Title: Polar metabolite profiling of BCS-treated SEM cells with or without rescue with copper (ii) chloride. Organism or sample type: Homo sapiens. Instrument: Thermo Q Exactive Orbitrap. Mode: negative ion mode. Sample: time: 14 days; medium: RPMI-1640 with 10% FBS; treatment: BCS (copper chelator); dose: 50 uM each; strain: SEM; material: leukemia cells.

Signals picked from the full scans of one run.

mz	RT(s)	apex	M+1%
799.731	1134	2.1e5	-
746.748	1134	2.1e5	-
832.715	1134	1.7e5	-
808.065	1134	1.5e5	-
865.379	1134	1.3e5	-
693.766	1135	2.8e5	28
673.770	1135	2.4e5	24
408.855	1135	4.8e5	12
375.869	1135	3.7e5	9
840.707	1135	3.4e5	-
734.738	1135	2.9e5	-
946.672	1135	2.5e5	-
567.803	1135	2.1e5	17
562.800	1135	2.0e5	-
787.722	1135	1.5e5	-
628.774	1137	3.8e5	12
355.873	1137	3.5e5	13
681.757	1137	1.5e5	-
648.769	1137	1.2e5	29
416.842	1137	1.2e6	6
350.871	1137	1.2e6	5
522.806	1137	4.3e5	-
363.860	1137	1.9e5	-
595.786	1137	1.5e5	24
701.753	1137	1.3e5	-
656.756	1137	1.3e5	-
116.929	1137	1.2e5	-
575.789	1137	1.2e5	-
456.835	1138	5.7e5	6
644.747	1138	2.1e5	20
636.760	1138	1.3e5	-
689.745	1138	1.2e5	29
603.773	1138	1.0e5	-
310.878	1138	1.5e6	4
750.715	1138	1.7e5	-
383.856	1138	1.3e5	-
578.774	1138	1.2e5	-
697.731	1138	1.0e5	-
664.743	1138	1.0e5	-
288.896	1138	1.0e5	-
538.780	1140	2.8e5	-
424.829	1140	2.2e5	22
178.934	1140	1.4e6	-
432.816	1140	7.6e5	10
472.809	1140	3.5e5	7
660.721	1140	1.8e5	21
222.924	1140	1.3e5	-
652.734	1140	1.2e5	-
366.845	1141	7.4e5	3
554.756	1141	2.3e5	-
594.748	1141	1.3e5	-
94.993	1142	6.8e5	-
448.790	1142	5.8e5	9
488.782	1142	3.2e5	-
676.697	1142	1.5e5	-
440.803	1142	1.4e5	34
326.852	1143	1.0e6	3
570.730	1143	2.0e5	-
692.670	1143	1.2e5	-
138.942	1143	1.8e6	-
260.880	1143	1.6e6	3
200.942	1143	7.3e5	-
382.819	1143	6.2e5	5
504.756	1143	2.3e5	-
342.826	1144	9.2e5	-
464.764	1144	4.8e5	8
586.703	1144	1.7e5	-
182.931	1145	8.2e5	-
156.952	1145	7.9e5	-
139.976	1145	5.9e5	-
520.729	1145	1.9e5	12
140.940	1145	1.5e5	-
398.793	1146	6.1e5	4
344.824	1146	2.2e5	-
602.677	1146	1.8e5	12
536.703	1146	1.6e5	-
564.722	1146	1.1e5	-
480.738	1147	4.8e5	6
580.696	1149	1.5e5	-
358.800	1149	1.2e6	4
139.976	1149	1.0e6	-
118.958	1149	9.9e5	-
194.908	1149	3.8e5	-
618.653	1149	1.8e5	14
320.844	1150	2.8e5	-
138.020	1151	6.5e5	-
97.984	1151	1.7e5	-
116.964	1151	1.0e5	-
458.756	1152	1.7e5	-
420.800	1152	1.0e5	-
414.766	1152	6.7e5	6
278.852	1152	4.6e5	-
376.772	1152	4.4e5	-
74.968	1152	2.8e5	-
260.906	1152	2.2e5	-
218.914	1152	1.4e5	-
438.772	1152	1.4e5	-
718.609	1152	1.0e5	-
238.859	1154	1.9e6	3
294.826	1154	6.4e5	2
210.882	1154	1.8e5	-
216.916	1155	7.8e5	-
496.711	1155	5.2e5	-
512.685	1155	4.5e5	6
436.774	1155	3.4e5	-
498.709	1155	2.6e5	-
596.669	1155	2.2e5	14
634.626	1155	1.8e5	-
238.865	1155	1.2e5	-
476.728	1155	1.1e5	-
636.624	1155	1.1e5	-
612.645	1156	1.6e5	-
336.818	1157	8.5e5	-
172.926	1157	3.8e5	-
200.904	1157	3.4e5	-
156.914	1157	3.0e5	-
237.865	1157	2.3e5	-
298.862	1157	2.1e5	-
172.917	1157	1.6e5	-
552.677	1157	1.4e5	-
614.643	1157	1.1e5	-
374.774	1158	1.2e6	4
430.740	1158	5.2e5	5
338.816	1158	2.5e5	-
254.872	1158	2.3e5	-
474.730	1158	2.3e5	-
118.964	1158	1.5e5	-
536.729	1158	1.2e5	-
734.583	1158	1.0e5	-
98.949	1158	1.0e5	-
254.863	1158	1.0e5	-
514.683	1161	2.2e5	-
314.851	1162	1.1e5	-
464.764	1178	1.7e5	7
382.819	1180	2.1e5	-
166.054	1181	5.6e5	-
326.852	1182	2.6e5	-
89.024	1184	5.0e5	-
